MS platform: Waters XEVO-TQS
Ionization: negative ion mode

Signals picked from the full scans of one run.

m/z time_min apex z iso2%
288.792 7.53 1.2e7 - -
288.920 7.53 1.2e7 - -
308.509 7.57 5.4e7 - -
134.055 7.57 2.7e7 - -
115.360 7.57 2.3e7 - -
114.464 7.57 2.3e7 - -
308.317 7.57 1.8e7 - -
133.607 7.57 1.7e7 - -
289.048 7.57 1.3e7 - -
289.112 7.57 1.2e7 - -
96.857 7.92 7.2e7 - -
96.921 7.92 7.2e7 - -
96.793 7.92 7.1e7 - -
96.729 7.92 6.8e7 - -
97.049 7.92 6.8e7 - -
96.985 7.92 6.7e7 - -
97.113 7.92 6.6e7 - -
97.177 7.92 5.6e7 - -
96.665 7.92 5.6e7 - -
96.601 7.92 5.3e7 - -
96.537 7.92 4.6e7 - -
96.473 7.92 4.2e7 - -
96.409 7.92 2.5e7 - -
174.901 7.92 1.4e7 - -
174.709 7.92 1.3e7 - -
78.866 8.10 1.2e8 - -
78.994 8.10 1.2e8 - -
79.058 8.10 1.2e8 - -
78.802 8.10 1.1e8 - -
79.122 8.10 1.1e8 - -
78.930 8.10 1.1e8 - -
78.738 8.10 1.1e8 - -
78.674 8.10 1.1e8 - -
78.610 8.10 1.0e8 - -
78.546 8.10 9.5e7 - -
79.186 8.10 9.1e7 - -
78.482 8.10 7.0e7 - -
79.250 8.10 5.9e7 - -
78.418 8.10 5.4e7 - -
176.822 8.10 4.9e7 - -
176.758 8.10 4.7e7 - -
176.886 8.10 4.6e7 - -
176.694 8.10 4.4e7 - -
177.014 8.10 4.0e7 - -
176.502 8.10 3.1e7 - -
176.566 8.10 3.1e7 - -
176.438 8.10 2.7e7 - -
177.206 8.10 2.6e7 - -
194.940 8.10 1.8e7 - -
194.812 8.10 1.7e7 - -
194.876 8.10 1.7e7 - -
194.684 8.10 1.6e7 - -
194.748 8.10 1.5e7 - -
195.132 8.10 1.4e7 - -
195.004 8.10 1.3e7 - -
195.068 8.10 1.3e7 - -
236.361 8.14 1.3e8 - -
236.425 8.14 1.3e8 - -
235.400 8.14 1.3e8 - -
236.489 8.14 9.2e7 - -
236.873 8.14 8.5e7 - -
217.795 8.14 8.1e7 - -
237.065 8.14 7.7e7 - -
237.001 8.14 7.5e7 - -
237.129 8.14 7.4e7 - -
236.937 8.14 7.3e7 - -
236.745 8.14 7.1e7 - -
236.681 8.14 7.0e7 - -
236.553 8.14 6.7e7 - -
236.809 8.14 6.6e7 - -
237.193 8.14 6.4e7 - -
236.617 8.14 5.9e7 - -
237.257 8.14 5.6e7 - -
237.961 8.14 5.6e7 - -
114.976 8.14 5.4e7 - -
115.168 8.14 5.1e7 - -
217.539 8.14 5.0e7 - -
115.104 8.14 4.9e7 - -
114.848 8.14 4.9e7 - -
238.089 8.14 4.8e7 - -
237.769 8.14 4.7e7 - -
115.040 8.14 4.6e7 - -
114.784 8.14 4.6e7 - -
238.153 8.14 4.5e7 - -
114.912 8.14 4.5e7 - -
114.720 8.14 4.3e7 - -
235.336 8.14 4.2e7 - -
115.232 8.14 4.2e7 - -
237.321 8.14 4.1e7 - -
237.705 8.14 4.1e7 - -
237.641 8.14 4.1e7 - -
237.513 8.14 3.7e7 - -
114.592 8.14 3.4e7 - -
237.385 8.14 3.2e7 - -
114.656 8.14 3.1e7 - -
115.296 8.14 2.9e7 - -
114.528 8.14 2.8e7 - -
148.652 8.14 1.9e7 - -
114.464 8.14 1.7e7 - -
236.296 8.19 1.3e8 - -
236.232 8.19 1.3e8 - -
236.168 8.19 1.3e8 - -
236.104 8.19 1.3e8 - -
236.040 8.19 1.3e8 - -
235.976 8.19 1.3e8 - -
235.848 8.19 1.3e8 - -
235.784 8.19 1.3e8 - -
235.720 8.19 1.3e8 - -
235.656 8.19 1.3e8 - -
235.592 8.19 1.3e8 - -
235.528 8.19 1.3e8 - -
235.464 8.19 1.3e8 - -
235.912 8.19 1.3e8 - -
196.988 8.36 6.8e7 - -
197.052 8.36 6.6e7 - -
196.924 8.36 6.6e7 - -
197.116 8.36 6.5e7 - -
196.860 8.36 6.2e7 - -
196.796 8.36 6.1e7 - -
196.732 8.36 5.9e7 - -
197.180 8.36 5.6e7 - -
196.668 8.36 5.2e7 - -
196.540 8.36 4.8e7 - -
196.604 8.36 4.8e7 - -
197.244 8.36 4.5e7 - -
196.476 8.36 3.1e7 - -
196.412 8.36 2.0e7 - -
190.970 8.45 1.7e7 - -
190.906 8.45 1.6e7 - -
191.034 8.45 1.5e7 - -
132.774 8.45 1.5e7 - -
190.778 8.45 1.4e7 - -
191.098 8.45 1.3e7 - -
191.162 8.45 1.3e7 - -
190.842 8.49 1.4e7 - -
264.785 8.58 1.3e8 - -
264.977 8.58 1.3e8 - -
264.849 8.58 1.3e8 - -
264.593 8.58 1.3e8 - -
264.721 8.58 1.3e8 - -
264.657 8.58 1.2e8 - -
264.913 8.58 1.2e8 - -
265.041 8.58 1.1e8 - -
265.105 8.58 1.1e8 - -
265.169 8.58 1.0e8 - -
265.233 8.58 9.0e7 - -
265.297 8.58 6.7e7 - -
265.361 8.58 4.2e7 - -
248.844 8.58 1.6e7 - -
248.780 8.58 1.4e7 - -
248.972 8.58 1.4e7 - -
265.489 8.58 1.4e7 - -
248.908 8.58 1.2e7 - -
230.599 8.80 2.9e7 - -
94.744 12.23 1.2e7 - -
95.128 12.36 1.3e7 - -
94.808 12.36 1.2e7 - -
